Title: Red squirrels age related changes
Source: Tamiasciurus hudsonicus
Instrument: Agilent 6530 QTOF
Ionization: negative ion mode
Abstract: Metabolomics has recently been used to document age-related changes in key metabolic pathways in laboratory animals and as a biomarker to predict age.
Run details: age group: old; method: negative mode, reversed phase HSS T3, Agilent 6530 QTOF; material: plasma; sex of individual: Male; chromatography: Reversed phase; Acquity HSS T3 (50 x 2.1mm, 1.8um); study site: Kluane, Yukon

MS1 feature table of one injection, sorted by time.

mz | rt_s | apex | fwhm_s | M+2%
377.050 | 312 | 1.7e3 | 6 | -
165.020 | 314 | 8.9e3 | 17 | -
383.098 | 316 | 8.6e3 | 7 | -
257.072 | 316 | 2.1e3 | 3 | -
377.103 | 318 | 1.9e3 | 5 | -
207.836 | 318 | 1.8e3 | 24 | -
387.129 | 318 | 1.7e3 | 5 | -
263.102 | 319 | 2.4e3 | 7 | -
261.103 | 321 | 5.3e3 | 5 | -
340.996 | 321 | 1.8e3 | 22 | -
259.109 | 321 | 2.7e3 | 5 | -
151.039 | 322 | 3.2e3 | 12 | -
159.066 | 322 | 6.1e3 | 10 | -
479.120 | 322 | 4.5e3 | 9 | 9
555.244 | 322 | 2.5e3 | 5 | -
249.134 | 323 | 6.8e3 | 5 | -
239.104 | 323 | 3.5e3 | 5 | -
107.051 | 323 | 2.0e3 | 6 | -
259.023 | 325 | 2.4e3 | 4 | -
175.097 | 325 | 8.6e3 | 6 | -
207.049 | 326 | 2.4e3 | 5 | -
262.910 | 326 | 3.3e3 | 8 | -
415.124 | 327 | 5.0e3 | 5 | -
264.907 | 328 | 2.2e3 | 9 | -
201.077 | 328 | 1.8e3 | 5 | -
385.115 | 328 | 1.7e3 | 4 | -
194.996 | 328 | 6.0e3 | 8 | -
297.064 | 328 | 4.8e3 | 7 | -
197.017 | 328 | 3.8e3 | 7 | -
263.901 | 328 | 2.0e3 | 9 | -
261.902 | 329 | 2.9e3 | 10 | -
266.995 | 329 | 2.5e3 | 9 | -
163.040 | 331 | 2.3e3 | 11 | -
357.119 | 331 | 7.6e3 | 7 | 7
203.092 | 332 | 4.5e3 | 5 | -
161.045 | 334 | 3.4e3 | 195 | -
187.008 | 334 | 2.0e3 | 5 | -
278.115 | 336 | 2.1e3 | 7 | -
139.040 | 337 | 2.0e3 | 7 | -
189.029 | 338 | 2.9e3 | 8 | -
383.098 | 339 | 5.7e3 | 9 | -
606.229 | 339 | 1.8e3 | 5 | -
369.083 | 339 | 1.7e3 | 12 | -
199.058 | 339 | 5.7e3 | 8 | -
363.071 | 339 | 2.7e3 | 4 | -
467.132 | 340 | 4.4e3 | 5 | 40
59.015 | 340 | 3.5e3 | 8 | -
477.161 | 340 | 1.8e3 | 5 | -
431.155 | 340 | 3.8e3 | 5 | -
243.026 | 341 | 2.2e3 | 7 | -
267.089 | 342 | 7.4e3 | 7 | 12
336.073 | 343 | 1.8e3 | 9 | -
339.075 | 343 | 2.2e3 | 4 | -
250.026 | 345 | 4.0e3 | 5 | -
255.822 | 345 | 3.2e3 | 11 | -
260.054 | 345 | 8.1e3 | 7 | -
228.043 | 345 | 4.1e3 | 6 | -
74.026 | 345 | 3.0e3 | 7 | -
367.065 | 346 | 3.3e3 | 9 | -
385.140 | 346 | 2.4e3 | 5 | -
165.024 | 346 | 2.1e3 | 4 | -
151.040 | 347 | 4.1e3 | 7 | -
333.063 | 350 | 2.8e3 | 7 | -
250.071 | 351 | 1.0e4 | 12 | -
181.048 | 352 | 3.8e3 | 6 | -
279.054 | 355 | 5.1e3 | 14 | 10
188.092 | 355 | 3.1e3 | 9 | -
283.087 | 355 | 1.9e3 | 9 | -
293.016 | 356 | 2.3e3 | 7 | -
339.109 | 357 | 2.4e3 | 8 | -
189.112 | 359 | 4.1e3 | 11 | -
241.074 | 361 | 2.9e3 | 7 | -
143.071 | 362 | 3.0e3 | 8 | -
397.114 | 364 | 8.5e3 | 8 | -
273.043 | 364 | 1.7e3 | 5 | -
207.836 | 366 | 1.7e3 | 58 | -
215.033 | 366 | 1.6e3 | 21 | -
261.045 | 366 | 4.5e3 | 7 | -
205.839 | 366 | 2.0e3 | 62 | -
241.076 | 367 | 1.9e3 | 6 | -
265.075 | 368 | 9.8e3 | 7 | -
245.048 | 368 | 2.6e3 | 7 | -
180.973 | 368 | 1.7e3 | 102 | -
189.112 | 371 | 1.8e3 | 10 | -
178.977 | 372 | 2.2e3 | 78 | -
510.155 | 373 | 2.9e3 | 7 | -
230.995 | 374 | 2.0e3 | 6 | -
164.928 | 377 | 1.7e3 | 26 | -
784.150 | 378 | 2.5e3 | 13 | -
220.061 | 378 | 2.2e3 | 7 | -
289.165 | 379 | 2.3e3 | 9 | -
245.049 | 380 | 4.8e3 | 7 | 11
341.124 | 382 | 7.8e3 | 7 | -
299.077 | 385 | 8.3e3 | 10 | -
145.086 | 385 | 1.9e3 | 8 | -
239.089 | 386 | 1.7e3 | 6 | -
231.077 | 386 | 6.5e3 | 6 | -
135.045 | 386 | 2.7e3 | 5 | -
362.134 | 388 | 4.6e3 | 7 | -
305.105 | 388 | 1.9e3 | 8 | -
158.117 | 389 | 3.0e3 | 5 | -
397.106 | 390 | 3.7e3 | 6 | 40
429.119 | 390 | 2.1e3 | 7 | -
203.092 | 392 | 3.5e3 | 6 | -
199.057 | 392 | 1.8e3 | 10 | -
185.081 | 392 | 2.2e3 | 7 | -
249.088 | 396 | 1.1e4 | 7 | -
369.083 | 396 | 3.8e3 | 5 | -
250.082 | 396 | 3.1e3 | 5 | -
275.061 | 396 | 2.6e3 | 10 | -
201.028 | 397 | 2.2e3 | 5 | -
247.065 | 397 | 4.2e3 | 6 | -
320.027 | 398 | 2.4e3 | 7 | -
289.921 | 399 | 2.0e3 | 7 | -
290.928 | 399 | 1.8e3 | 6 | -
301.033 | 399 | 1.7e3 | 8 | -
233.043 | 399 | 1.0e4 | 7 | -
223.014 | 399 | 5.8e3 | 7 | -
59.015 | 399 | 4.9e3 | 7 | -
353.101 | 399 | 4.0e3 | 6 | -
241.077 | 403 | 5.1e3 | 8 | -
361.150 | 404 | 7.3e3 | 13 | -
283.133 | 404 | 4.7e3 | 8 | -
381.111 | 404 | 4.7e3 | 9 | -
403.096 | 404 | 2.1e3 | 8 | -
413.122 | 404 | 3.8e3 | 7 | -
341.123 | 407 | 2.5e3 | 6 | -
241.075 | 408 | 3.3e3 | 6 | -
393.178 | 408 | 1.6e3 | 10 | -
283.083 | 409 | 6.2e3 | 7 | -
241.113 | 409 | 2.2e3 | 4 | -
480.189 | 409 | 2.2e3 | 4 | 51
415.126 | 410 | 2.7e3 | 7 | -
411.187 | 410 | 5.4e3 | 4 | 7
401.158 | 410 | 2.1e3 | 5 | -
357.122 | 411 | 1.6e3 | 7 | -
192.066 | 412 | 5.3e3 | 5 | -
319.050 | 412 | 4.8e3 | 7 | -
289.165 | 413 | 2.2e3 | 7 | -
172.098 | 417 | 4.7e3 | 7 | -
411.187 | 419 | 4.2e3 | 4 | -
164.928 | 421 | 1.6e3 | 40 | -
361.151 | 422 | 1.1e4 | 9 | 5
163.040 | 422 | 7.4e3 | 9 | -
289.165 | 423 | 2.6e3 | 6 | -
207.012 | 424 | 3.5e3 | 6 | -
207.010 | 424 | 3.1e3 | 7 | -
197.022 | 424 | 2.3e3 | 140 | -
182.082 | 425 | 6.7e3 | 5 | -
207.049 | 425 | 2.4e3 | 47 | -
180.973 | 425 | 1.7e3 | 30 | -
239.092 | 426 | 2.4e3 | 5 | -
178.977 | 426 | 2.3e3 | 58 | -
379.161 | 428 | 1.7e3 | 5 | -
413.174 | 430 | 2.1e3 | 6 | -
143.071 | 430 | 4.9e3 | 8 | -
205.107 | 431 | 1.8e3 | 7 | -
138.020 | 432 | 2.4e3 | 6 | -
119.037 | 433 | 4.1e3 | 87 | -
206.082 | 433 | 2.6e3 | 7 | -
535.182 | 433 | 2.0e3 | 6 | -
295.014 | 433 | 2.0e3 | 7 | -
353.101 | 434 | 9.1e3 | 5 | -
201.030 | 434 | 6.7e3 | 6 | 32
223.015 | 434 | 5.9e3 | 7 | -
290.928 | 434 | 2.5e3 | 7 | 67
225.012 | 434 | 2.2e3 | 7 | -
121.066 | 435 | 4.8e3 | 7 | -
301.032 | 435 | 2.0e3 | 8 | -
393.175 | 436 | 2.0e3 | 5 | -
241.108 | 437 | 4.0e3 | 9 | -
217.108 | 439 | 5.4e3 | 9 | -
163.040 | 439 | 2.2e3 | 12 | -
240.085 | 440 | 2.2e3 | 3 | -
237.134 | 441 | 1.7e3 | 6 | -
393.177 | 444 | 6.5e3 | 5 | -
383.148 | 444 | 3.4e3 | 5 | -
245.138 | 444 | 1.8e3 | 12 | -
140.986 | 445 | 3.4e3 | 219 | -
189.113 | 445 | 3.4e3 | 6 | -
215.092 | 447 | 3.1e3 | 9 | -
203.092 | 447 | 2.1e3 | 6 | -
429.137 | 448 | 2.3e3 | 6 | -
397.128 | 449 | 3.9e3 | 6 | -
265.075 | 450 | 3.9e3 | 11 | -
301.083 | 451 | 1.8e3 | 8 | -
211.065 | 451 | 1.8e3 | 6 | -
403.093 | 452 | 2.3e3 | 6 | 48
413.122 | 452 | 5.4e3 | 7 | -
181.086 | 452 | 2.2e3 | 6 | -
199.097 | 453 | 7.7e3 | 9 | -
485.076 | 453 | 3.1e3 | 9 | -
204.066 | 453 | 1.1e4 | 7 | -
311.078 | 453 | 2.8e3 | 6 | -
241.108 | 454 | 2.3e3 | 9 | -
145.086 | 454 | 2.1e3 | 6 | -
461.167 | 455 | 2.6e3 | 6 | -
451.137 | 455 | 1.8e3 | 6 | -
295.140 | 456 | 5.0e3 | 6 | -
184.097 | 456 | 7.6e3 | 5 | -
